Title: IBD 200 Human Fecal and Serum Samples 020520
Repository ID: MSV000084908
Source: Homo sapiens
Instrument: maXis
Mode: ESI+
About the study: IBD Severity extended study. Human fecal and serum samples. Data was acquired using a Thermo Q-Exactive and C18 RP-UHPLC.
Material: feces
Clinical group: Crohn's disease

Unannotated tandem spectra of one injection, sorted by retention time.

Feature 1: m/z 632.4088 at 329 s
#mz	Abundance %
245.153	3
337.244	3
355.261	100
356.264	31
357.270	6
371.251	4
373.270	48
374.275	9
409.751	5
410.255	8
418.256	4
419.264	9
419.764	6
427.257	7
428.270	4
428.762	6
429.258	3
431.275	11
437.773	6
445.219	3
447.237	3
456.742	3
463.239	3
465.249	14
466.253	4
614.393	4
614.895	3
623.909	5

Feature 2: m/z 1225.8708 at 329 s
#mz	Abundance %
355.265	9
373.273	33
374.273	8
391.283	8
781.566	2
799.562	10
800.569	6
815.587	3
817.580	100
818.587	50
819.591	10
820.592	3

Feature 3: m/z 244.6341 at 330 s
#mz	Abundance %
79.054	30
81.069	42
91.052	26
93.068	20
95.085	18
97.966	72
105.067	63
107.084	70
119.083	32
121.098	17
130.044	21
143.083	21
145.097	61
147.115	31
157.012	18
157.098	19
159.032	18
161.070	18
163.069	19
170.075	44
177.044	18
185.045	17
196.090	31
197.104	40
206.111	51
215.117	39
224.121	100
233.126	42

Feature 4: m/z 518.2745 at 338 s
#mz	Abundance %
142.936	5
395.224	29
396.224	7
413.231	53
414.236	23
431.246	100
432.249	37
449.256	97
450.261	23
451.245	4
467.268	98
468.209	4
468.268	16
469.275	6
485.284	8

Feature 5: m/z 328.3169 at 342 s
#mz	Abundance %
83.083	6
107.084	6
125.101	5
128.076	5
135.114	5
186.146	6
186.217	16
187.221	10
188.164	15
189.164	8
216.920	5
328.319	100

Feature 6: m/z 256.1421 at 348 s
#mz	Abundance %
56.964	16
83.082	8
85.063	10
93.068	12
95.085	13
107.085	14
121.097	8
133.100	16
143.084	9
147.072	9
147.116	15
157.098	10
159.115	28
172.079	8
178.097	8
181.087	21
185.130	9
187.105	19
196.110	14
197.106	24
205.111	8
206.112	49
214.107	8
215.116	76
216.117	8
224.121	100
233.126	53
251.174	14

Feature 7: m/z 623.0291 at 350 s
#mz	Abundance %
291.934	4
331.951	6
351.961	7
371.966	4
373.965	4
391.972	5
393.967	14
395.964	4
413.975	9
415.968	7
416.962	5
455.986	16
457.989	4
475.992	21
477.987	46
540.006	86
541.006	10
558.014	32
559.022	4
623.032	100

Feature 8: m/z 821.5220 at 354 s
#mz	Abundance %
357.274	5
358.280	4
413.235	5
413.267	4
429.230	30
430.245	5
431.244	11
431.309	3
432.241	5
435.256	3
435.339	3
437.260	3
447.240	84
448.243	24
449.254	11
451.236	3
465.253	36
466.253	7
467.264	14
468.274	3
599.369	6
608.388	4
626.378	4
627.377	3
805.529	15
806.530	9
819.510	6
821.522	100

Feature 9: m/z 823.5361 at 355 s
#mz	Abundance %
355.267	5
357.277	6
429.229	25
431.241	6
436.253	6
437.265	13
447.242	39
448.246	13
449.255	7
450.255	7
465.252	20
466.260	6
470.260	5
485.291	4
600.399	6
626.888	5
773.561	6
787.524	6
805.536	11
806.532	16
821.527	88
823.543	100

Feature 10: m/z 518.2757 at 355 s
#mz	Abundance %
395.225	25
396.225	4
397.253	3
411.220	3
413.235	72
414.238	17
415.236	3
429.229	24
430.230	11
431.245	100
432.249	31
433.244	9
434.655	3
436.255	2
447.241	48
448.245	17
449.254	89
450.258	32
451.228	3
451.267	6
465.247	14
466.260	9
467.266	61
468.268	16
477.248	10
478.253	4
495.260	23

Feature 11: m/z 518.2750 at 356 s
#mz	Abundance %
211.143	4
395.224	17
396.227	9
411.222	13
412.219	4
413.234	47
414.235	8
429.229	84
429.738	6
430.229	11
431.244	72
432.248	22
433.252	7
435.237	4
447.242	100
448.245	38
449.257	74
450.259	19
451.248	7
465.250	75
466.246	10
467.265	56
468.268	16
469.257	6
477.251	9
483.268	6
495.262	14
515.376	6

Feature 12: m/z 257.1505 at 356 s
#mz	Abundance %
95.083	11
105.069	14
107.083	14
119.084	10
121.099	14
127.041	8
130.999	7
133.102	10
135.112	8
139.053	7
147.116	8
149.130	10
161.129	14
167.071	10
169.100	9
176.074	7
178.099	14
188.100	9
196.100	12
197.106	21
205.113	11
206.111	41
215.117	46
224.122	100
225.125	8
233.078	10
233.128	19
251.088	10

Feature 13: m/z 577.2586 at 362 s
#mz	Abundance %
81.069	9
121.098	4
135.113	8
136.919	5
149.131	7
154.930	4
163.148	6
177.160	4
287.131	5
397.240	32
398.247	12
399.114	4
415.252	69
416.251	13
417.251	4
433.261	24
434.260	9
451.272	10
495.207	88
496.212	30
497.215	9
498.208	6
513.167	4
513.218	100
514.221	32
515.215	7
531.229	11
532.237	4

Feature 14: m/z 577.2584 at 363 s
#mz	Abundance %
109.100	7
123.118	5
135.115	5
136.918	8
154.929	7
163.144	10
177.164	4
177.945	4
188.070	5
233.081	5
272.997	4
295.013	5
349.069	5
397.240	34
398.244	8
415.251	50
416.253	12
433.260	23
434.271	5
451.284	5
495.206	65
496.206	20
497.207	12
513.219	100
514.221	16
515.218	8
531.223	11
532.231	6

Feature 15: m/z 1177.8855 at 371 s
#mz	Abundance %
339.264	2
357.277	100
358.280	27
359.281	3
375.287	40
376.289	12
393.298	9
749.576	5
750.574	3
785.595	18
786.600	11
787.605	3

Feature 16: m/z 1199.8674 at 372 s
#mz	Abundance %
357.274	4
415.281	100
416.285	24
417.285	3
433.292	23
434.296	3
611.437	3
807.577	32
808.576	17
809.582	5

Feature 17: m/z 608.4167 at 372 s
#mz	Abundance %
133.061	3
135.115	4
147.114	3
161.127	3
201.161	3
202.163	3
203.178	3
221.152	3
229.191	4
355.264	3
357.276	100
358.282	30
359.290	3
413.232	3
415.290	7
416.282	3
431.244	13
432.244	5
449.255	42
450.257	6
451.253	3
467.267	13
537.205	3
561.204	5
567.226	4
579.226	4

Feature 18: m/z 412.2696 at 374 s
#mz	Abundance %
83.082	3
93.068	2
109.099	6
133.097	3
135.112	4
147.115	4
161.128	2
163.145	3
175.145	5
187.144	2
195.134	5
201.159	5
207.136	3
215.177	6
221.148	2
243.210	2
247.168	6
261.190	2
275.195	9
289.217	2
321.256	2
322.258	3
339.264	8
357.277	100
358.279	25
395.230	6
395.289	3
412.268	3

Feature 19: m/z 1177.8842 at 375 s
#mz	Abundance %
339.267	3
357.277	88
358.281	22
359.285	2
375.288	45
376.292	11
393.299	7
394.301	2
767.583	11
768.589	5
785.594	100
786.598	52
787.601	13
788.605	3

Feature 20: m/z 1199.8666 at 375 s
#mz	Abundance %
415.281	69
416.284	16
417.288	2
433.292	10
434.293	3
608.419	3
807.577	100
808.580	52
809.584	15
810.585	2

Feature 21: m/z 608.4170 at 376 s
#mz	Abundance %
339.267	5
357.277	100
358.281	25
359.286	4
394.258	3
403.267	6
403.768	4
412.271	7
412.772	6
421.279	5
421.778	3
431.250	5
449.257	7
450.259	3
467.268	6
599.413	4
599.914	3
608.421	9

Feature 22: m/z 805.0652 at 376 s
#mz	Abundance %
357.277	4
415.281	100
416.285	19
417.288	2
433.291	16
434.294	3
608.419	26
608.922	20
609.422	8
609.926	3

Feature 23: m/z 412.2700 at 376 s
#mz	Abundance %
109.098	2
121.098	5
135.114	5
147.115	3
159.116	2
161.130	5
163.146	2
175.146	4
187.145	2
189.159	3
195.135	6
215.178	4
221.150	6
229.196	2
243.208	2
247.169	4
249.180	3
257.224	2
261.183	2
275.200	4
301.215	2
321.262	2
339.267	8
340.269	2
357.277	100
358.280	23
359.286	3
395.226	7

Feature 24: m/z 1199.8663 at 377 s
#mz	Abundance %
357.278	2
415.280	93
416.285	23
417.289	2
433.291	13
434.295	3
608.913	2
807.575	100
808.577	54
809.581	17
810.586	3

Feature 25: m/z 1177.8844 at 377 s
#mz	Abundance %
339.264	3
357.277	83
358.281	19
359.286	2
375.288	43
376.292	13
393.300	10
767.581	12
768.588	6
785.594	100
786.598	45
787.600	16
788.598	4

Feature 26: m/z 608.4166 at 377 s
#mz	Abundance %
221.156	3
275.196	3
339.265	4
357.277	100
358.280	37
359.285	3
375.285	2
394.260	2
403.263	6
403.770	2
412.271	9
412.772	4
421.280	3
431.247	5
449.255	10
450.259	4
467.262	4
590.411	2
599.921	4
608.419	12

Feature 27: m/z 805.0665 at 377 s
#mz	Abundance %
357.277	4
413.262	2
415.281	100
416.284	21
417.287	2
433.290	19
434.291	5
608.418	14
608.918	10
609.425	5

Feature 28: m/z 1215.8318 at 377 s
#mz	Abundance %
416.269	3
821.537	3
822.527	3
823.541	100
824.063	3
824.544	54
825.547	10
826.552	3
829.558	16

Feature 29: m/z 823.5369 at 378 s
#mz	Abundance %
357.277	5
431.247	4
449.250	8
468.270	5
599.419	3
627.412	5
627.900	15
628.394	4
631.424	3
821.421	3
821.536	6
823.540	100

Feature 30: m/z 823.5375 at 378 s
#mz	Abundance %
357.274	11
365.318	8
429.221	7
431.245	34
435.255	10
436.247	5
437.262	19
447.239	16
449.255	18
450.262	8
467.267	16
468.271	9
625.870	6
627.399	10
627.895	8
661.672	5
821.518	23
823.536	100
